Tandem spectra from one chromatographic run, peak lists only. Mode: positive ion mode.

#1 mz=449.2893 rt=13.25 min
W [≤ 5 %]: 268.7591; 277.8741; 285.8340; 447.3490 | M [5–30 %]: 80.9482; 90.9754; 156.0160; 157.0869; 165.1619; 182.9743; 196.9764; 201.0216; 215.0507; 218.0898; 235.9497; 241.9956; 243.7989; 244.8488; 271.1510; 286.9514; 296.9547; 302.8219; 303.1651; 307.1459; 313.9106; 325.1644; 378.7044; 403.7405; 421.2702; 427.8178; 433.4394; 439.3145; 446.0128; 446.3133; 447.1207 | S [> 30 %]: 449.2889

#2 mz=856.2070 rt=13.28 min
M [5–30 %]: 109.1029; 131.0878; 184.0755; 185.0759; 207.0300; 221.0864; 223.0661; 285.0065; 286.0106; 287.0104; 299.0661; 331.9187; 341.0198; 355.0764; 356.0575; 357.0611; 371.0979; 372.1051; 373.1023; 374.1081; 375.1115; 445.1192; 446.1189; 522.1293; 611.5011; 627.5252; 651.5380; 673.5214; 674.5103; 675.5156; 725.5601; 736.4996; 853.5383; 853.6747; 854.5413 | S [> 30 %]: 856.2073

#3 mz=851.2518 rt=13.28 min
M [5–30 %]: 146.9819; 147.0653; 167.0545; 207.0312; 223.0612; 225.0418; 226.0445; 228.9081; 266.0140; 266.9935; 281.0527; 282.0545; 285.0170; 297.0820; 299.0633; 344.9742; 348.9726; 356.0727; 357.0666; 359.0280; 360.0299; 372.0994; 373.1001; 429.0923; 445.1223; 446.1219; 447.1170; 675.9814; 809.0051; 810.0070; 847.6360; 848.6739 | S [> 30 %]: 184.0737; 355.0706; 371.1021; 807.9984

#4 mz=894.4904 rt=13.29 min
M [5–30 %]: 104.1090; 112.0724; 168.0539; 173.1378; 184.0723; 195.0948; 205.1261; 207.0372; 209.0361; 219.1723; 223.0584; 229.0367; 281.0533; 302.0538; 306.9758; 307.9897; 343.2377; 394.9932; 429.0812; 469.2762; 485.3555; 651.5322; 652.6031; 726.5720; 834.5867; 840.2016; 842.2540; 877.5449; 890.5387 | S [> 30 %]: 146.9807; 305.9800; 355.0693; 371.1042; 891.5215; 892.5486; 894.4969

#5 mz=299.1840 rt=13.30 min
W [≤ 5 %]: 265.1757; 279.1199 | M [5–30 %]: 95.0507; 95.0906; 183.1404; 184.9706; 192.0519; 218.0518; 228.2316; 239.2077; 241.2421; 253.1767; 254.1342; 257.1794; 258.1657; 280.2646; 297.1299 | S [> 30 %]: 299.1843

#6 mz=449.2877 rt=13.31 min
W [≤ 5 %]: 197.0492; 210.8902; 234.0872; 260.0019; 299.2704; 319.1533; 346.9979; 363.3554; 409.0953; 429.4197; 447.1127; 447.2889 | M [5–30 %]: 117.0902; 122.9732; 123.1154; 151.0149; 183.1736; 184.0712; 187.0053; 209.0192; 212.9011; 225.0561; 236.0957; 292.9911; 322.1525; 333.9198; 343.0072; 347.9600; 407.2990; 428.4046; 431.0035; 433.2960; 437.1717; 447.0787; 447.2592 | S [> 30 %]: 449.2897

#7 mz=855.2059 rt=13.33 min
M [5–30 %]: 140.0318; 146.9807; 184.0729; 185.0760; 207.0329; 223.0675; 224.0636; 225.0379; 225.0600; 226.0462; 239.0929; 267.0034; 281.0477; 282.0552; 284.0345; 285.0063; 299.0569; 301.0624; 356.0708; 357.0668; 359.0257; 371.1013; 372.1065; 373.0847; 445.1164; 447.1281; 448.1134; 673.5147; 674.5204; 715.6600; 794.5475; 794.5881; 809.0211; 846.0522 | S [> 30 %]: 355.0743; 855.2078

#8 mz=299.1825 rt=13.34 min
W [≤ 5 %]: 135.1144; 138.0868; 161.9467; 249.0033; 255.1349 | M [5–30 %]: 125.1322; 129.0535; 131.0918; 143.0319; 196.9604; 215.8932; 216.0963; 217.0000; 235.8953; 249.7914; 254.9855; 256.0333; 256.1308; 256.1660; 275.9889; 297.1226 | S [> 30 %]: 299.1855

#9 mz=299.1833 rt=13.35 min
W [≤ 5 %]: 80.9482; 175.9608; 211.1314; 226.0412; 239.1352; 281.1631; 282.2748; 297.1303; 297.1604 | M [5–30 %]: 113.1217; 124.0818; 164.1423; 194.8887; 253.1731 | S [> 30 %]: 299.1825

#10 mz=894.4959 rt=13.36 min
M [5–30 %]: 86.0976; 95.0818; 97.0987; 104.1086; 117.9572; 137.0587; 146.9863; 177.0671; 184.0737; 210.9491; 252.0385; 259.1743; 269.0068; 283.9980; 297.9681; 299.0672; 327.0784; 355.0741; 356.0606; 429.0905; 506.3750; 557.7842; 625.8829; 649.5280; 758.5842; 760.4651; 810.5987; 890.4953; 890.9678; 891.4899; 891.5708; 891.6804; 892.4985; 892.5668 | S [> 30 %]: 305.9817; 894.4921

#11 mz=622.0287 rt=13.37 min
W [≤ 5 %]: 80.9501; 81.0272; 99.0789; 138.0662; 147.0822; 177.0424; 199.0920; 206.0060; 227.9247; 228.9797; 230.9281; 247.9351; 248.9048; 250.9119; 287.8044; 290.9278; 291.9404; 332.9676; 334.9449; 335.3080; 381.2890; 385.3445; 413.9807; 415.9746; 435.9821; 455.9948; 475.9913; 477.9917; 540.0057; 555.0641; 558.0187; 586.9547; 619.1900 | M [5–30 %]: 331.9601; 620.4337 | S [> 30 %]: 622.0282

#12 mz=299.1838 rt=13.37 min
W [≤ 5 %]: 109.0619; 282.7628 | M [5–30 %]: 83.0215; 116.9711; 122.0967; 125.0757; 138.0326; 158.9575; 191.0706; 191.0961; 206.8676; 209.1149; 248.9856; 253.1713; 269.9240; 270.8720; 280.9633; 285.0223; 285.1980; 292.0833; 297.1574 | S [> 30 %]: 299.1833

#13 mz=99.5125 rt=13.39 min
S [> 30 %]: 82.0654; 88.0029; 93.0013; 97.0076; 98.0042

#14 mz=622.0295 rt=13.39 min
W [≤ 5 %]: 137.0988; 157.1266; 162.9626; 164.9565; 171.0056; 190.8996; 212.9146; 228.9073; 233.9044; 246.9216; 269.9368; 285.9529; 291.9378; 304.9451; 311.9576; 319.0358; 324.7353; 331.9485; 347.2775; 371.1995; 377.1975; 391.9709; 393.9618; 416.9482; 465.7263; 502.1616; 558.0059; 581.2466; 603.3867; 605.6025; 619.3761; 619.5674; 620.5005 | M [5–30 %]: 477.9840; 539.9958 | S [> 30 %]: 622.0297

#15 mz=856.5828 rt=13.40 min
M [5–30 %]: 86.0886; 107.0484; 145.0661; 146.9806; 149.0816; 155.0834; 177.0900; 190.9825; 193.1190; 225.0431; 235.2026; 237.1530; 263.9955; 265.1760; 283.0517; 307.9813; 320.2429; 325.8437; 328.9613; 396.8988; 589.5187; 602.5182; 612.5193; 674.5138; 675.5358; 687.0862; 687.5591; 735.5044; 797.5021; 797.5788; 852.5118; 853.4760 | S [> 30 %]: 184.0729; 673.5097; 853.5275; 856.5792

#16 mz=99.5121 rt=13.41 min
S [> 30 %]: 82.0693; 88.0032; 97.0093

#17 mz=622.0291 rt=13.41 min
W [≤ 5 %]: 97.0983; 203.0668; 205.9319; 215.1846; 229.9541; 232.9208; 245.9352; 246.0896; 248.9114; 264.2698; 285.8819; 286.8267; 287.9461; 290.9180; 306.8824; 310.0177; 349.9671; 363.2539; 379.2361; 415.9874; 437.3083; 439.2182; 454.2363; 455.9766; 476.0061; 514.8602; 545.3604; 554.2911; 558.0069; 604.6125; 619.0790; 620.4332 | M [5–30 %]: 227.9286; 269.9401; 540.0010 | S [> 30 %]: 622.0293

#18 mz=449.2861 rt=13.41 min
W [≤ 5 %]: 85.1022; 107.0854; 109.0248; 120.9685; 169.0782; 184.0740; 194.0103; 198.8621; 210.0002; 223.0593; 227.0468; 254.8809; 290.9555; 301.0244; 303.1122; 305.1705; 322.9486; 337.1615; 341.1148; 367.1630; 369.0244; 376.1730; 382.6544; 431.1277; 435.2065; 435.7630; 447.2274; 447.3497 | M [5–30 %]: 166.0885; 300.8535; 407.3120; 417.3002; 438.3134; 439.4913; 447.2822 | S [> 30 %]: 449.2859

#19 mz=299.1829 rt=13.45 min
W [≤ 5 %]: 150.1013; 179.1073; 185.1341; 189.0181; 235.9843; 248.9886; 258.9122; 296.9885 | M [5–30 %]: 95.0837; 111.1157; 135.0666; 136.0848; 174.0883; 235.8913; 251.0860; 253.1752; 254.2440; 256.1409; 281.0609; 283.1611 | S [> 30 %]: 299.1840

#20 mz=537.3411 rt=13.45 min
W [≤ 5 %]: 101.0697; 137.0615; 139.0703; 149.0591; 198.1318; 215.7984; 243.1315; 245.1877; 249.0759; 266.7978; 284.2872; 285.0327; 326.9615; 336.8050; 355.0772; 357.0647; 361.3585; 411.7505; 426.7916; 489.7919; 489.9871; 507.8264; 534.4903; 535.2403; 535.5057 | M [5–30 %]: 172.8648; 255.7451; 261.0779; 274.7984; 281.8759; 282.2766; 289.1440; 299.0634; 469.7984; 489.8246 | S [> 30 %]: 537.3448

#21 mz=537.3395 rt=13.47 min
M [5–30 %]: 115.9669; 149.0450; 159.1224; 176.1415; 188.8685; 191.9996; 201.0739; 206.8865; 243.1218; 268.0353; 274.7903; 282.2205; 282.2751; 283.0237; 296.6947; 298.0877; 299.0692; 300.0540; 306.7862; 307.1292; 307.7998; 309.3117; 316.1493; 318.7833; 355.1017; 380.1896; 381.7998; 426.7804; 461.2366; 465.2608; 471.7949; 476.2660; 489.8152; 522.9143; 534.3721 | S [> 30 %]: 537.3461

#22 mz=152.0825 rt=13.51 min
M [5–30 %]: 92.9062; 93.0704; 124.0752; 125.0782; 126.9645; 134.0930 | S [> 30 %]: 118.9678; 133.9276; 152.0836

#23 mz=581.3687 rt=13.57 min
W [≤ 5 %]: 201.2287; 352.8009; 365.1548; 373.3804 | M [5–30 %]: 80.9490; 81.0715; 123.0933; 146.9428; 171.0590; 189.1633; 193.0847; 209.0788; 231.0647; 237.2491; 240.1236; 279.2342; 287.1375; 297.0593; 299.2611; 306.1366; 319.1433; 324.3297; 331.1737; 333.1597; 362.1775; 368.9751; 373.1284; 383.2608; 426.0826; 449.1653; 464.3491; 525.4951; 561.2162; 565.2075; 579.3528 | S [> 30 %]: 581.3629

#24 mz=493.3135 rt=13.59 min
W [≤ 5 %]: 80.9477; 88.0492; 141.1284; 163.0115; 191.1817; 215.7894; 267.1011; 268.0694; 274.7974; 280.1271; 292.8160; 304.7859; 319.8048; 336.8025; 360.8384; 408.7880; 454.0140; 461.9882; 490.2458; 490.2734 | M [5–30 %]: 93.0686; 147.0817; 212.2408; 214.8841; 318.7951; 319.2266; 321.1286; 345.1734; 363.0159; 421.7984; 456.3782; 489.8024; 491.0583; 491.2937; 491.3767 | S [> 30 %]: 493.3139

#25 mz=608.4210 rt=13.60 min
W [≤ 5 %]: 80.0239; 87.9784; 90.0555; 129.1333; 140.0403; 152.0756; 157.0861; 194.1050; 198.0633; 251.0885; 264.2726; 272.1212; 283.8879; 303.1056; 310.3022; 311.1405; 313.2764; 383.2050; 441.1401; 488.0094; 491.2646; 568.9717; 570.0122; 606.3667; 606.4302; 606.5409 | M [5–30 %]: 90.9752; 101.0711; 107.9703; 183.0556; 183.1204; 402.9724; 403.2285; 586.5386; 605.5543 | S [> 30 %]: 608.4202

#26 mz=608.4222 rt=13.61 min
W [≤ 5 %]: 123.1166; 220.8627; 243.0313; 262.2496; 283.0188; 284.8149; 320.3036; 339.0506; 340.2302; 340.3429; 367.1092; 383.0606; 439.2628; 462.3847; 565.3718; 573.4053; 585.5205; 606.4252 | M [5–30 %]: 93.0738; 94.0741; 109.1044; 139.1097; 209.0726; 232.0646; 266.0768; 282.2816; 285.0141; 310.3068; 312.1694; 317.2426; 355.0662; 425.2921; 436.9963; 526.8331; 605.6002 | S [> 30 %]: 608.4225

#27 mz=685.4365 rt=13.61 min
M [5–30 %]: 101.0694; 115.1088; 135.0069; 179.0762; 184.8870; 189.1535; 216.9320; 219.1786; 225.0384; 242.0858; 283.2636; 303.2064; 308.8995; 311.0026; 324.3015; 328.8344; 344.9704; 355.0703; 370.0815; 370.3593; 375.1443; 397.1758; 407.2659; 429.0786; 444.1549; 462.4456; 469.3906; 518.9880; 525.3915; 550.4326; 602.4773; 624.4951; 664.3650; 683.3937; 683.6735 | S [> 30 %]: 685.4307

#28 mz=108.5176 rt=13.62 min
S [> 30 %]: 95.9544; 97.0087

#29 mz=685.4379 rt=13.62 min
W [≤ 5 %]: 148.0459; 165.1145; 165.1594; 209.0144; 231.1783; 286.9767; 293.2232; 309.1562; 327.1009; 452.7471; 682.7272; 683.5453 | M [5–30 %]: 75.0452; 84.0799; 85.0440; 101.0714; 115.1148; 117.9605; 123.0410; 195.0984; 207.2128; 217.9551; 251.0873; 273.1918; 322.9211; 355.0741; 356.3424; 387.1352; 411.8142; 447.2694; 467.9614; 482.8322; 541.3490; 647.6243; 683.3275 | S [> 30 %]: 685.4337

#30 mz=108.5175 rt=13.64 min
M [5–30 %]: 85.8982; 89.6608 | S [> 30 %]: 108.5167

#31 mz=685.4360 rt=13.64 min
W [≤ 5 %]: 177.0204; 267.1068; 334.9781; 339.1434; 357.1739; 423.0722; 496.2766; 498.9258; 640.5427; 648.9885; 649.5365; 677.1364 | M [5–30 %]: 187.1171; 239.1276; 254.2377; 265.1346; 297.0830; 341.0251; 347.0662; 352.8042; 383.1497; 399.2419; 404.7516; 434.2604; 435.7985; 496.9969; 545.5125; 567.1983; 618.2288; 643.5809; 643.6526; 667.3491; 671.6646; 683.3704; 683.4318 | S [> 30 %]: 685.4317

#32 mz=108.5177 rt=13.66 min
S [> 30 %]: 81.0438; 83.0584; 97.0079

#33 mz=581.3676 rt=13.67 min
M [5–30 %]: 80.9468; 121.0484; 123.0395; 123.0500; 139.0742; 183.1085; 185.1554; 185.8911; 207.1362; 211.0388; 221.0743; 233.1890; 240.9988; 244.0787; 246.8698; 275.0759; 299.1312; 301.9254; 302.1699; 306.8398; 359.1037; 379.6987; 394.8872; 398.8366; 411.2350; 450.9965; 453.0384; 526.3906; 543.3212; 545.3932; 550.2571; 563.5580; 574.8392; 579.1852; 579.2863 | S [> 30 %]: 581.3672

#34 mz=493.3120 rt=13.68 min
M [5–30 %]: 137.0585; 153.1667; 155.0278; 163.0181; 172.8760; 175.0357; 184.0733; 200.9710; 205.0484; 205.1222; 207.0924; 222.8457; 226.8894; 251.8122; 267.1303; 276.7657; 306.1049; 325.1268; 333.2491; 337.0164; 383.8288; 408.1609; 408.7755; 417.3160; 432.9539; 433.3643; 435.3540; 451.2135; 453.7892; 469.0290; 471.8020; 477.3488; 491.0995; 491.2532; 491.3005 | S [> 30 %]: 493.3179

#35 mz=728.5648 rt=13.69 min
M [5–30 %]: 81.0255; 85.0689; 85.1028; 86.0934; 111.0761; 124.9995; 146.9770; 156.1168; 169.1096; 184.8883; 269.1408; 333.2939; 337.2766; 339.2843; 341.1727; 399.2491; 460.2861; 467.3390; 495.2633; 558.3126; 587.5225; 602.3968; 617.5247; 629.5619; 666.4867; 669.5533; 687.4427; 725.1822; 725.3372; 725.5464; 725.7803; 726.5618; 728.5632 | S [> 30 %]: 184.0739; 685.4450; 686.4370

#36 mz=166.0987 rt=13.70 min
W [≤ 5 %]: 102.9562 | M [5–30 %]: 77.9329; 80.9483; 94.0301; 109.0244; 109.0857; 110.0724; 120.0787; 123.0566; 125.0857; 126.0708; 136.9697; 148.0889; 149.0718 | S [> 30 %]: 83.0587; 124.0861; 166.0968

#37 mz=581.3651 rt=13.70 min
W [≤ 5 %]: 121.9526; 165.0889; 215.0890; 220.9187; 244.1207; 244.8412; 266.0871; 274.2775; 353.2671; 425.2044; 455.2305; 578.6472 | M [5–30 %]: 78.8786; 155.0679; 160.9776; 169.0882; 190.9859; 230.1171; 263.8310; 291.1502; 299.1281; 308.2989; 353.8110; 359.7566; 372.0347; 412.0208; 414.7542; 415.0073; 417.1234; 487.3523; 507.1938; 543.5275; 578.5788; 579.2757; 579.3485 | S [> 30 %]: 581.3690

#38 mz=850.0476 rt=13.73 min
W [≤ 5 %]: 167.1290; 223.0894; 252.1084; 254.9695; 319.9343; 342.0173; 342.9204; 359.9457; 385.1734; 404.9460; 591.5382; 613.4298; 786.5038; 796.5795; 810.5114 | M [5–30 %]: 146.9790; 155.0004; 174.9910; 197.0803; 198.1861; 212.9156; 238.9694; 283.1239; 339.2931; 371.1028; 607.4927; 650.4924; 675.9685; 780.5739; 807.8949; 809.0023; 809.9990; 846.6365; 850.0555 | S [> 30 %]: 184.0743; 808.0042

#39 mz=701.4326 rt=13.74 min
W [≤ 5 %]: 132.9968; 140.0840; 179.0004; 190.9028; 227.0260; 229.1479; 236.9984; 253.1075; 263.1255; 285.0241; 291.1844; 301.0581; 318.1726; 363.7900; 373.0917; 397.2606; 399.0103; 409.3394; 489.8266; 536.3442; 579.9753; 639.5504; 647.3725; 649.7218; 698.3984; 699.3021 | M [5–30 %]: 124.9963; 207.0363; 365.1942; 533.9784; 645.3594; 646.3713; 699.5938; 699.6536; 701.4246 | S [> 30 %]: 184.0733

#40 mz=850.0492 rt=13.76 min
W [≤ 5 %]: 85.1008; 118.9698; 145.9983; 165.0999; 183.9519; 185.0744; 228.9083; 301.0596; 355.0707; 369.2113; 429.0850; 436.9456; 452.9338; 563.9781; 589.5078; 627.9640; 655.9697; 794.5565; 808.1037 | M [5–30 %]: 184.0731; 210.9193; 219.1768; 227.9254; 236.9602; 245.9380; 248.9218; 254.9719; 275.9586; 326.1184; 342.0300; 675.9916; 735.5009; 809.0068; 810.0269; 847.6472 | S [> 30 %]: 808.0009

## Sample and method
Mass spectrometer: maXis 4G
Sample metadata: run type: blank
Data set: Nobel twin study blood plasma
Tags: blood, serum, twins, NAFLD, Cirrhosis
